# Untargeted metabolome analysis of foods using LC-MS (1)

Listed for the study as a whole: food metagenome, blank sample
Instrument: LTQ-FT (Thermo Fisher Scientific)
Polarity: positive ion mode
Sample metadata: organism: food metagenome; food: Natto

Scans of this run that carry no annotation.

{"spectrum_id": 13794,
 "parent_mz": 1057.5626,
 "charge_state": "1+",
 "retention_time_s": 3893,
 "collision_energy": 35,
 "mz": [668.656, 794.531, 812.644, 818.479, 821.238, 830.622, 843.368, 852.101, 873.394, 912.701, 924.337, 926.512, 939.286, 999.000, 1004.734, 1009.654, 1013.371, 1018.744, 1035.397, 1036.304, 1039.131, 1041.277],
 "y": [325, 180, 172, 163, 280, 273, 508, 448, 141, 279, 163, 200, 139, 589, 170, 226, 306, 216, 285, 1000, 348, 141]}

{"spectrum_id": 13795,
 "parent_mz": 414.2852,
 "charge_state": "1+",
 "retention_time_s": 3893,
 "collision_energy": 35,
 "mz": [273.190, 285.227, 286.348, 361.352, 378.425, 379.383, 396.249, 397.370],
 "y": [24, 36, 23, 86, 144, 632, 252, 1000]}

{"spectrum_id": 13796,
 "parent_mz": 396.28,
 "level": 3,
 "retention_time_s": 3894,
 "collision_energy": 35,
 "mz": [272.234, 277.232, 360.328, 378.347],
 "y": [20, 22, 56, 1000]}

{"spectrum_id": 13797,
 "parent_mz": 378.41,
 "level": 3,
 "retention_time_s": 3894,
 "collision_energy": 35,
 "mz": [119.954, 161.151, 175.014, 180.209, 208.159, 217.094, 222.214, 226.094, 236.167, 240.115, 241.241, 259.245, 274.346, 277.257, 282.069, 306.333, 314.397, 322.407, 332.373, 342.270, 350.323, 360.414],
 "y": [59, 50, 72, 76, 177, 63, 282, 219, 49, 222, 142, 398, 57, 288, 50, 74, 75, 67, 342, 59, 220, 1000]}

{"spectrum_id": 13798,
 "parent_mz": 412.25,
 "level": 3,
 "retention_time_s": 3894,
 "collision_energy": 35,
 "mz": [240.064, 268.258, 286.178, 313.329, 366.346, 384.243, 394.265],
 "y": [34, 94, 604, 31, 329, 1000, 107]}

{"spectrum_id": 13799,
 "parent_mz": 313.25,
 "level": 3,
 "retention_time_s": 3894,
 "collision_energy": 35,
 "mz": [97.966, 143.048, 158.076, 187.149, 223.132, 224.041, 241.292],
 "y": [200, 53, 31, 1000, 106, 21, 885]}

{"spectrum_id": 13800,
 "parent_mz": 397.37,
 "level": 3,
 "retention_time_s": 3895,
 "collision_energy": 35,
 "mz": [260.376, 273.131, 333.169, 379.371],
 "y": [21, 22, 49, 1000]}

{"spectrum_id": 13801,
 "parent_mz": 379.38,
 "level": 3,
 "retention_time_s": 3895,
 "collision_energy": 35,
 "mz": [119.907, 161.223, 166.186, 181.369, 209.966, 222.208, 223.225, 229.992, 232.206, 241.248, 252.352, 260.278, 268.492, 269.430, 278.287, 307.374, 309.136, 332.430, 333.387, 343.747, 351.354, 361.407],
 "y": [213, 134, 195, 153, 99, 338, 87, 145, 115, 312, 101, 748, 106, 107, 347, 125, 215, 158, 799, 92, 106, 1000]}

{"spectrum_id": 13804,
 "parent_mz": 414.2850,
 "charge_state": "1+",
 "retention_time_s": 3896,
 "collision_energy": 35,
 "mz": [272.152, 274.171, 284.128, 286.225, 304.237, 360.370, 378.286, 396.267],
 "y": [25, 30, 40, 32, 34, 79, 699, 1000]}

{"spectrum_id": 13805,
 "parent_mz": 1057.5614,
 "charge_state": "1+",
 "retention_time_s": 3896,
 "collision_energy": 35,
 "mz": [341.077, 382.308, 571.368, 645.647, 789.485, 888.427, 892.178, 926.285, 940.821, 963.605, 965.694, 985.812, 1000.701, 1030.621, 1047.560],
 "y": [622, 154, 439, 305, 328, 154, 226, 71, 181, 191, 1000, 132, 790, 151, 201]}

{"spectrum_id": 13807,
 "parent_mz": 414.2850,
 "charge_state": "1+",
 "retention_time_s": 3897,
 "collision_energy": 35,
 "mz": [272.943, 284.239, 285.219, 361.284, 378.358, 379.397, 396.393, 397.354],
 "y": [39, 27, 22, 82, 63, 646, 106, 1000]}

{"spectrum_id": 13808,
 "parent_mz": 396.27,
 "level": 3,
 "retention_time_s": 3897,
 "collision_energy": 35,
 "mz": [272.175, 277.226, 284.189, 286.144, 360.275, 378.339],
 "y": [24, 22, 26, 40, 70, 1000]}

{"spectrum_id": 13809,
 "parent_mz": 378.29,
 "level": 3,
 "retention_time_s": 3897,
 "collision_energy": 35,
 "mz": [119.968, 175.272, 180.396, 208.272, 210.145, 221.239, 222.233, 226.295, 240.201, 241.244, 259.317, 261.325, 266.058, 277.156, 277.796, 282.350, 308.143, 322.372, 332.367, 334.609, 350.352, 360.388],
 "y": [129, 159, 89, 52, 79, 44, 283, 75, 158, 154, 447, 59, 75, 418, 38, 84, 55, 47, 521, 54, 75, 1000]}

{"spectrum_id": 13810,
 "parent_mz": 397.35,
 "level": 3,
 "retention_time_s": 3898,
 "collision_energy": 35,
 "mz": [256.195, 272.242, 273.198, 283.974, 286.858, 324.876, 379.343],
 "y": [36, 46, 26, 21, 26, 23, 1000]}

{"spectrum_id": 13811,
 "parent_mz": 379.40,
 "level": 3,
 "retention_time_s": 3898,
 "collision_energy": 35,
 "mz": [142.991, 150.920, 181.063, 184.070, 208.171, 209.099, 217.511, 222.369, 227.275, 240.275, 241.117, 242.023, 257.125, 260.214, 277.163, 278.287, 294.495, 297.581, 317.599, 333.312, 351.388, 361.343],
 "y": [80, 92, 92, 122, 99, 102, 115, 108, 198, 76, 128, 205, 62, 430, 178, 420, 101, 82, 158, 734, 192, 1000]}

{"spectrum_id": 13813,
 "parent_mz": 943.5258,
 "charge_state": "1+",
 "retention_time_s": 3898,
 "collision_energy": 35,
 "mz": [439.756, 457.316, 471.670, 565.668, 584.352, 590.593, 600.231, 637.769, 671.122, 682.453, 715.262, 773.190, 782.000, 792.791, 898.556, 901.421, 907.690, 913.517, 935.429],
 "y": [127, 160, 114, 597, 199, 246, 427, 222, 703, 1000, 468, 515, 634, 163, 667, 529, 418, 219, 438]}

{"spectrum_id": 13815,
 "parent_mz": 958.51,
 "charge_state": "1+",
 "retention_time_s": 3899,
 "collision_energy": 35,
 "mz": [325.073, 361.137, 501.978, 558.831, 630.255, 713.450, 812.170, 826.148, 826.752, 842.480, 869.632, 896.262, 902.173, 930.722, 941.244],
 "y": [296, 352, 583, 206, 652, 527, 1000, 841, 410, 882, 779, 393, 224, 899, 727]}

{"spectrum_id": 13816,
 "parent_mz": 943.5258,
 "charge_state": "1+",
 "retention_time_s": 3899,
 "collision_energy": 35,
 "mz": [435.272, 497.482, 539.381, 572.677, 574.721, 579.572, 635.988, 653.567, 682.650, 709.569, 718.790, 750.502, 803.982, 810.187, 828.624, 852.827, 922.836, 927.227],
 "y": [300, 399, 146, 486, 259, 107, 112, 178, 467, 139, 1000, 159, 191, 217, 134, 449, 399, 190]}

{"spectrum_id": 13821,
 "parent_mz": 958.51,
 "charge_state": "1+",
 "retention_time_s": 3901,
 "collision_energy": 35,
 "mz": [446.702, 499.470, 610.787, 640.214, 713.561, 750.755, 792.795, 793.674, 820.121, 826.490, 839.486, 841.827, 890.750, 894.768, 914.480],
 "y": [120, 98, 223, 108, 168, 170, 381, 131, 1000, 201, 65, 812, 177, 943, 273]}

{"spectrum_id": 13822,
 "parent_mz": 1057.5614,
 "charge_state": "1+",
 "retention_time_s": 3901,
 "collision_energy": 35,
 "mz": [498.025, 626.190, 629.266, 667.298, 682.522, 750.667, 767.477, 780.408, 814.819, 912.872, 915.853, 924.786, 926.697, 1030.435],
 "y": [570, 341, 123, 661, 266, 1000, 398, 466, 166, 180, 256, 598, 971, 166]}

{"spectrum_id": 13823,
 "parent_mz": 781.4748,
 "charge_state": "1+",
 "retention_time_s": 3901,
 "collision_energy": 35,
 "mz": [282.288, 304.913, 364.887, 367.941, 423.462, 438.250, 450.189, 522.502, 527.271, 554.044, 599.716, 614.741, 628.031, 650.133, 660.430, 668.266, 681.131, 719.428, 728.690, 748.082, 763.296, 764.517],
 "y": [147, 247, 363, 124, 546, 108, 108, 423, 424, 140, 499, 149, 131, 543, 118, 150, 345, 238, 92, 456, 1000, 123]}

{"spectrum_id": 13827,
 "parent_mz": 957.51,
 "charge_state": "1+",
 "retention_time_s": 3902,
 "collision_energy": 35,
 "mz": [454.344, 642.579, 667.638, 705.845, 750.555, 811.067, 813.838, 817.654, 834.472, 863.599, 921.593, 940.139],
 "y": [312, 239, 219, 432, 164, 1000, 147, 162, 249, 307, 154, 459]}

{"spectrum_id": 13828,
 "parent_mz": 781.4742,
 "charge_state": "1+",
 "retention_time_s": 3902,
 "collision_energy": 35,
 "mz": [396.303, 476.277, 483.386, 492.753, 519.606, 593.705, 622.412, 649.401, 652.562, 663.139, 689.479, 762.917, 764.701],
 "y": [162, 152, 71, 105, 118, 354, 228, 56, 55, 90, 354, 1000, 151]}

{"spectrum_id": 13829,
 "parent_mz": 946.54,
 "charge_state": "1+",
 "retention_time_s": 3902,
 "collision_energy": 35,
 "mz": [462.742, 506.366, 602.445, 647.392, 685.042, 743.247, 809.304, 815.482, 839.007, 861.776, 891.286, 899.809],
 "y": [581, 506, 300, 261, 223, 242, 917, 453, 1000, 347, 259, 405]}

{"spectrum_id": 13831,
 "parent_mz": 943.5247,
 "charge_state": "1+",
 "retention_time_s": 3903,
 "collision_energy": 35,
 "mz": [438.518, 444.468, 454.336, 534.756, 576.326, 586.346, 619.454, 657.991, 733.330, 772.634, 781.135, 813.593, 898.377, 925.428, 926.034],
 "y": [219, 181, 116, 134, 156, 276, 307, 156, 177, 479, 625, 223, 434, 746, 1000]}

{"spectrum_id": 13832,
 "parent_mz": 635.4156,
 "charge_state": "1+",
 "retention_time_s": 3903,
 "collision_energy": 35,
 "mz": [324.198, 343.114, 390.252, 423.667, 445.812, 460.481, 518.552, 525.977, 542.752, 549.675, 555.925, 573.503, 581.645, 599.346, 603.506, 607.737, 615.905, 617.138, 618.061, 619.945, 625.541, 626.604],
 "y": [94, 141, 50, 203, 57, 109, 90, 42, 82, 90, 119, 50, 66, 618, 219, 404, 58, 1000, 77, 257, 69, 269]}

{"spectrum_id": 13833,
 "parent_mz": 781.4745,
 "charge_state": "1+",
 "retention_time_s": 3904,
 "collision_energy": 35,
 "mz": [431.982, 441.220, 526.620, 598.944, 616.610, 735.881, 748.042, 749.402, 762.566, 763.418, 765.097, 770.065],
 "y": [177, 305, 115, 129, 165, 193, 130, 64, 64, 1000, 59, 122]}

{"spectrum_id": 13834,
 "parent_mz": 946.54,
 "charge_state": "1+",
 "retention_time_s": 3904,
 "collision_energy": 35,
 "mz": [428.111, 440.158, 623.603, 639.418, 784.212, 787.639, 798.397, 809.350, 826.328, 828.130, 885.281, 920.254],
 "y": [141, 93, 1000, 207, 153, 117, 703, 205, 202, 262, 654, 518]}

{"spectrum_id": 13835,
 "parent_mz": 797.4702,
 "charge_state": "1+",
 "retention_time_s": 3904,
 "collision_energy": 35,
 "mz": [394.327, 397.268, 423.462, 481.409, 512.754, 527.397, 542.373, 552.640, 599.098, 698.789, 751.347, 764.173, 778.579],
 "y": [139, 259, 256, 526, 304, 1000, 227, 257, 695, 417, 426, 502, 686]}

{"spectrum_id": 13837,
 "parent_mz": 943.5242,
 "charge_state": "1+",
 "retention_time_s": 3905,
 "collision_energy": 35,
 "mz": [456.030, 519.673, 597.405, 599.597, 605.112, 647.555, 664.161, 778.724, 812.496, 899.723, 920.807, 925.476],
 "y": [323, 481, 96, 282, 170, 332, 313, 347, 484, 1000, 154, 581]}

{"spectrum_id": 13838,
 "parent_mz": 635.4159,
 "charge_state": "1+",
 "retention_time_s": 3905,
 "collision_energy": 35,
 "mz": [245.133, 313.044, 317.140, 347.304, 373.349, 405.093, 441.258, 482.840, 504.284, 510.592, 512.718, 531.158, 541.347, 553.036, 567.412, 581.437, 587.438, 591.484, 599.393, 604.091, 612.159, 617.226],
 "y": [102, 73, 176, 127, 67, 67, 99, 67, 166, 87, 62, 82, 206, 446, 141, 298, 611, 99, 161, 377, 125, 1000]}

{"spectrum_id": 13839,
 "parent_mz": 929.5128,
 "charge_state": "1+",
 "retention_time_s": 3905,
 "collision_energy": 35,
 "mz": [446.231, 479.111, 599.453, 697.432, 717.666, 820.529, 845.301],
 "y": [184, 257, 757, 656, 219, 1000, 956]}

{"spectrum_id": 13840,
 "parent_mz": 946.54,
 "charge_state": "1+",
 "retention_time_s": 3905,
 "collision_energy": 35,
 "mz": [527.055, 602.530, 762.408, 798.130, 803.514, 829.824, 873.220, 901.854, 928.576],
 "y": [261, 487, 223, 323, 1000, 320, 404, 125, 749]}

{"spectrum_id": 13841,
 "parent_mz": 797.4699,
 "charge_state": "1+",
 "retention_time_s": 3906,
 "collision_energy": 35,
 "mz": [310.956, 330.711, 375.278, 423.140, 599.408, 616.998, 640.861, 657.625, 665.588, 666.494, 683.736, 684.450, 723.727, 733.403, 751.867, 779.325, 782.402],
 "y": [434, 502, 259, 308, 99, 1000, 664, 493, 900, 643, 135, 389, 519, 498, 145, 448, 952]}

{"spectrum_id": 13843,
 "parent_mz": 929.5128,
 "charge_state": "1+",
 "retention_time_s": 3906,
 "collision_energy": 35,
 "mz": [291.134, 347.254, 407.216, 423.468, 459.118, 500.352, 563.620, 580.904, 581.584, 599.332, 617.183, 634.596, 635.420, 712.485, 767.315, 782.549, 797.151, 814.377, 830.968, 889.432, 910.804, 911.433],
 "y": [52, 44, 152, 354, 99, 80, 33, 61, 303, 1000, 538, 226, 48, 145, 93, 230, 732, 43, 298, 185, 133, 122]}

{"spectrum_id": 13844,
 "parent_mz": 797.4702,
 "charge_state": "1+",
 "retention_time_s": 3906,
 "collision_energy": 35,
 "mz": [353.177, 359.368, 423.174, 425.420, 551.280, 558.570, 559.741, 592.970, 599.400, 606.972, 662.143, 684.075, 684.819, 688.169, 705.448, 708.513, 779.474, 780.593, 785.590],
 "y": [368, 351, 459, 171, 365, 347, 448, 888, 1000, 171, 409, 250, 792, 223, 170, 294, 537, 552, 277]}

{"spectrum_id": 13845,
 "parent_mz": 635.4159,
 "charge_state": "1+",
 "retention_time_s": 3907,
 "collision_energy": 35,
 "mz": [207.072, 390.184, 404.433, 431.289, 441.541, 510.379, 512.509, 520.507, 550.504, 560.188, 562.251, 571.845, 581.790, 591.540, 598.305, 599.334, 613.035, 613.991, 616.856, 617.501, 625.806, 626.828],
 "y": [77, 82, 94, 121, 90, 111, 178, 88, 81, 144, 116, 107, 82, 67, 130, 1000, 96, 196, 559, 189, 209, 611]}

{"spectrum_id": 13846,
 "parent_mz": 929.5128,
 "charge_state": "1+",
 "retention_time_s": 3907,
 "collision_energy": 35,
 "mz": [258.088, 282.278, 309.936, 374.012, 406.101, 423.763, 442.311, 581.201, 582.232, 599.460, 600.482, 617.663, 618.444, 620.908, 779.767, 782.659, 784.099, 798.008, 911.865],
 "y": [39, 136, 54, 80, 70, 151, 143, 231, 363, 314, 916, 1000, 294, 182, 151, 210, 243, 261, 151]}

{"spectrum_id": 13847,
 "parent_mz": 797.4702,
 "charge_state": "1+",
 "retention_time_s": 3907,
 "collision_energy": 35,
 "mz": [357.313, 386.070, 401.489, 405.500, 413.348, 426.295, 497.278, 549.184, 554.279, 601.418, 640.745, 686.068, 722.549, 779.536],
 "y": [352, 1000, 575, 358, 165, 611, 335, 427, 529, 370, 567, 398, 215, 407]}

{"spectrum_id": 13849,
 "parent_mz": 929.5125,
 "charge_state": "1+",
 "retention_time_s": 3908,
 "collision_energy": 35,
 "mz": [388.352, 423.181, 441.082, 448.074, 501.849, 546.276, 599.360, 616.807, 635.280, 664.239, 740.480, 797.020, 870.246, 911.302],
 "y": [276, 190, 279, 194, 83, 58, 1000, 201, 73, 382, 143, 124, 143, 150]}

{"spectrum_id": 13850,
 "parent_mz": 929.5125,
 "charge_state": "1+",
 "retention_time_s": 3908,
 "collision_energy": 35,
 "mz": [268.182, 310.228, 424.370, 441.036, 521.649, 524.423, 599.269, 600.275, 617.236, 618.245, 620.915, 622.122, 705.825, 755.505, 799.322, 839.200, 854.585, 907.727, 912.679],
 "y": [384, 141, 141, 100, 221, 235, 1000, 771, 101, 197, 244, 268, 106, 208, 458, 203, 142, 887, 259]}

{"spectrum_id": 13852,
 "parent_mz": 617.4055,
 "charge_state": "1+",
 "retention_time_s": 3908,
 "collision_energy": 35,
 "mz": [201.163, 224.880, 403.326, 405.791, 419.385, 423.334, 441.388, 448.167, 478.327, 484.684, 492.280, 494.453, 521.340, 559.842, 570.402, 571.129, 581.251, 585.348, 599.473],
 "y": [25, 36, 32, 27, 43, 44, 147, 36, 32, 37, 47, 132, 43, 48, 30, 20, 130, 1000, 721]}

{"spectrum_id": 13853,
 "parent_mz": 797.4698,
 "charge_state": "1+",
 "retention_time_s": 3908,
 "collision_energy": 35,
 "mz": [362.259, 413.774, 426.374, 429.336, 483.589, 486.247, 538.253, 553.636, 582.586, 596.817, 600.429, 659.692, 668.492, 672.335, 700.178, 717.698, 743.110],
 "y": [75, 273, 215, 799, 67, 99, 323, 343, 1000, 280, 307, 208, 75, 180, 60, 122, 86]}

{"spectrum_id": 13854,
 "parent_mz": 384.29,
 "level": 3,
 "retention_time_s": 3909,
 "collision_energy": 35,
 "mz": [279.308, 297.298, 348.380, 366.320],
 "y": [59, 21, 45, 1000]}

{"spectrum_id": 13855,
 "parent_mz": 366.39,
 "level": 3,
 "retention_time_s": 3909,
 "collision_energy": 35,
 "mz": [105.965, 147.174, 150.963, 167.008, 173.101, 191.169, 226.134, 230.207, 240.236, 243.212, 254.276, 261.259, 268.442, 278.554, 279.229, 285.284, 302.389, 320.386, 330.297, 336.372, 338.345, 348.314],
 "y": [48, 30, 43, 26, 56, 25, 73, 37, 48, 323, 72, 621, 143, 47, 573, 24, 162, 1000, 26, 56, 833, 520]}

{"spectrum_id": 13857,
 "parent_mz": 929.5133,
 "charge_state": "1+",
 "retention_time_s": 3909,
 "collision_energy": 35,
 "mz": [423.350, 441.455, 442.347, 483.547, 544.459, 564.376, 581.269, 582.516, 590.611, 599.365, 600.257, 616.999, 618.034, 620.028, 635.262, 722.637, 797.017, 798.436, 841.711, 857.828, 894.452, 902.359],
 "y": [263, 157, 120, 75, 60, 55, 100, 176, 59, 327, 1000, 396, 300, 56, 143, 56, 53, 323, 62, 71, 58, 68]}

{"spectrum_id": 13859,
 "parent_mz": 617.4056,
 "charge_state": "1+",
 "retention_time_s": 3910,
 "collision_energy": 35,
 "mz": [301.374, 366.822, 390.816, 423.139, 423.843, 431.095, 441.486, 457.429, 458.460, 462.174, 472.907, 486.161, 492.466, 494.298, 522.050, 531.517, 556.138, 567.726, 573.331, 580.885, 585.331, 599.304],
 "y": [39, 56, 58, 104, 43, 39, 40, 25, 48, 68, 49, 23, 25, 127, 35, 25, 62, 39, 102, 41, 1000, 423]}

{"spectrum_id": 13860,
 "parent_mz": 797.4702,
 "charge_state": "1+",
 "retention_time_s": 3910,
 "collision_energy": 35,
 "mz": [327.029, 424.261, 442.366, 544.321, 600.347, 615.644, 713.501, 718.574, 719.213, 761.642],
 "y": [357, 886, 581, 225, 749, 562, 988, 1000, 302, 560]}

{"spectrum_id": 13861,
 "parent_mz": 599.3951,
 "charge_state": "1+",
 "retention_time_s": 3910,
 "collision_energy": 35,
 "mz": [175.052, 189.056, 201.168, 203.239, 227.282, 229.282, 247.285, 257.274, 287.360, 351.245, 365.216, 377.243, 379.177, 381.300, 405.395, 419.484, 421.377, 423.477, 441.322, 451.457, 563.503, 581.444],
 "y": [24, 22, 27, 47, 51, 29, 58, 29, 23, 74, 65, 26, 57, 59, 277, 41, 43, 452, 277, 35, 50, 1000]}

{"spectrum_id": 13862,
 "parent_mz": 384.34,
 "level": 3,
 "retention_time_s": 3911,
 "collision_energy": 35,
 "mz": [279.166, 297.186, 348.347, 366.331],
 "y": [51, 23, 45, 1000]}

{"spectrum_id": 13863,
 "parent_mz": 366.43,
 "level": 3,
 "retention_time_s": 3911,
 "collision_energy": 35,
 "mz": [106.038, 123.017, 135.080, 137.080, 173.107, 177.202, 201.303, 206.164, 226.036, 230.325, 240.128, 243.222, 254.230, 261.278, 268.148, 279.257, 302.255, 320.369, 330.245, 336.460, 338.348, 348.406],
 "y": [34, 27, 26, 46, 48, 29, 40, 26, 28, 54, 32, 314, 75, 560, 124, 826, 145, 1000, 36, 36, 942, 644]}

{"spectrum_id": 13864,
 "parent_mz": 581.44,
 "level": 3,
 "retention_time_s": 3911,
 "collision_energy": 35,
 "mz": [171.102, 177.116, 183.374, 213.262, 217.093, 229.237, 243.093, 247.308, 252.917, 275.233, 321.228, 323.525, 351.118, 361.609, 365.417, 403.397, 405.698, 421.034, 422.261, 423.699, 527.591, 563.257],
 "y": [829, 246, 316, 255, 290, 370, 404, 395, 273, 372, 421, 596, 642, 420, 642, 368, 230, 908, 366, 549, 270, 1000]}

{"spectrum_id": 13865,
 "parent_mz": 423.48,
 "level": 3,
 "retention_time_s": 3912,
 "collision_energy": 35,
 "mz": [165.091, 187.565, 189.369, 199.118, 201.126, 203.052, 215.234, 217.215, 227.161, 229.266, 243.375, 247.267, 283.226, 297.501, 299.227, 311.045, 313.486, 315.429, 349.356, 363.778, 365.382, 405.383],
 "y": [151, 258, 217, 100, 315, 222, 236, 347, 108, 90, 135, 230, 91, 125, 197, 88, 199, 151, 83, 105, 328, 1000]}

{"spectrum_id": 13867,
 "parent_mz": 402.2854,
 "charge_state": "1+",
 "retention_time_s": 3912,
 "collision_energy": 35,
 "mz": [272.170, 279.338, 284.240, 297.112, 348.339, 366.347, 384.260],
 "y": [27, 24, 24, 21, 68, 812, 1000]}

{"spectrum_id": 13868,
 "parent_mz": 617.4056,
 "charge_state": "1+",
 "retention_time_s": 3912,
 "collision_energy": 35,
 "mz": [184.220, 245.277, 301.247, 313.069, 405.283, 415.450, 423.389, 441.374, 460.192, 462.402, 492.507, 494.299, 502.026, 539.108, 567.548, 571.268, 585.244, 586.060, 599.386, 608.004],
 "y": [74, 24, 66, 133, 98, 98, 223, 55, 61, 27, 126, 169, 34, 71, 38, 31, 1000, 164, 561, 57]}

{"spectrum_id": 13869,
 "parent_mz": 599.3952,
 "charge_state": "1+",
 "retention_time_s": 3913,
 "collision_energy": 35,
 "mz": [203.063, 215.209, 217.222, 227.250, 231.187, 243.147, 281.310, 283.321, 351.223, 363.342, 365.360, 379.238, 381.441, 383.407, 403.448, 405.352, 419.353, 421.324, 423.446, 441.287, 563.471, 581.480],
 "y": [35, 51, 34, 30, 24, 23, 36, 29, 79, 40, 44, 47, 31, 44, 33, 250, 62, 67, 551, 295, 53, 1000]}

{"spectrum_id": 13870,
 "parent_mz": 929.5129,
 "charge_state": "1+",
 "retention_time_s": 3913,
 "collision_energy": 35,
 "mz": [392.787, 394.311, 405.464, 412.210, 423.367, 424.518, 441.497, 442.198, 443.459, 599.222, 600.316, 601.356, 617.849, 619.004, 637.082, 799.410, 800.509, 821.201, 842.383, 870.839, 913.604, 917.870],
 "y": [95, 246, 162, 91, 201, 117, 666, 334, 236, 296, 743, 1000, 249, 140, 173, 581, 116, 281, 135, 129, 110, 119]}

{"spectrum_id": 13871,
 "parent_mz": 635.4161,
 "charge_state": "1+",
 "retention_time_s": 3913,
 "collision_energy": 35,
 "mz": [211.188, 322.062, 349.433, 368.355, 434.671, 498.985, 505.140, 541.456, 583.144, 600.443, 607.649, 618.088],
 "y": [251, 507, 234, 444, 217, 568, 302, 1000, 302, 655, 182, 758]}

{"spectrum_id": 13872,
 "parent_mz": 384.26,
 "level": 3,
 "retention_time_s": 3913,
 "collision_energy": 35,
 "mz": [279.272, 297.140, 348.233, 366.308],
 "y": [58, 36, 37, 1000]}

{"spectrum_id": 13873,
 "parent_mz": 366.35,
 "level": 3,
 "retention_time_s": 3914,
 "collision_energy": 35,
 "mz": [149.059, 161.247, 162.991, 177.217, 186.049, 187.103, 226.144, 240.098, 243.301, 254.327, 258.239, 261.297, 268.123, 279.322, 296.378, 302.309, 303.319, 310.352, 320.378, 336.335, 338.295, 348.422],
 "y": [46, 26, 78, 27, 26, 30, 29, 46, 343, 70, 26, 521, 147, 805, 25, 112, 24, 37, 865, 59, 1000, 527]}

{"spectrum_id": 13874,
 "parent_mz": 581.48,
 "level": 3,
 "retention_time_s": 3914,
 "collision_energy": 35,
 "mz": [175.292, 213.226, 235.052, 243.305, 255.265, 267.170, 269.264, 311.407, 321.243, 323.229, 347.422, 361.574, 365.246, 377.229, 403.417, 405.334, 419.447, 423.562, 450.424, 471.381, 493.782, 563.212],
 "y": [200, 417, 174, 279, 183, 196, 906, 253, 167, 615, 457, 501, 375, 354, 474, 1000, 297, 354, 422, 321, 222, 220]}

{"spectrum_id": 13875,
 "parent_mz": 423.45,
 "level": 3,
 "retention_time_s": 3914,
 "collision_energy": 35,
 "mz": [161.115, 201.022, 203.175, 205.079, 217.226, 219.100, 229.263, 239.278, 241.455, 247.207, 259.200, 269.354, 271.211, 281.314, 285.201, 295.199, 299.281, 309.263, 311.449, 313.318, 349.168, 405.488],
 "y": [94, 144, 516, 150, 108, 168, 120, 164, 85, 113, 292, 150, 84, 131, 161, 262, 191, 110, 95, 117, 145, 1000]}

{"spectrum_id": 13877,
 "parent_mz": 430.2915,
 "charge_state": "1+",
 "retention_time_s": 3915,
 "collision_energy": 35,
 "mz": [287.286, 313.322, 384.251, 394.155, 412.249],
 "y": [246, 649, 319, 24, 1000]}
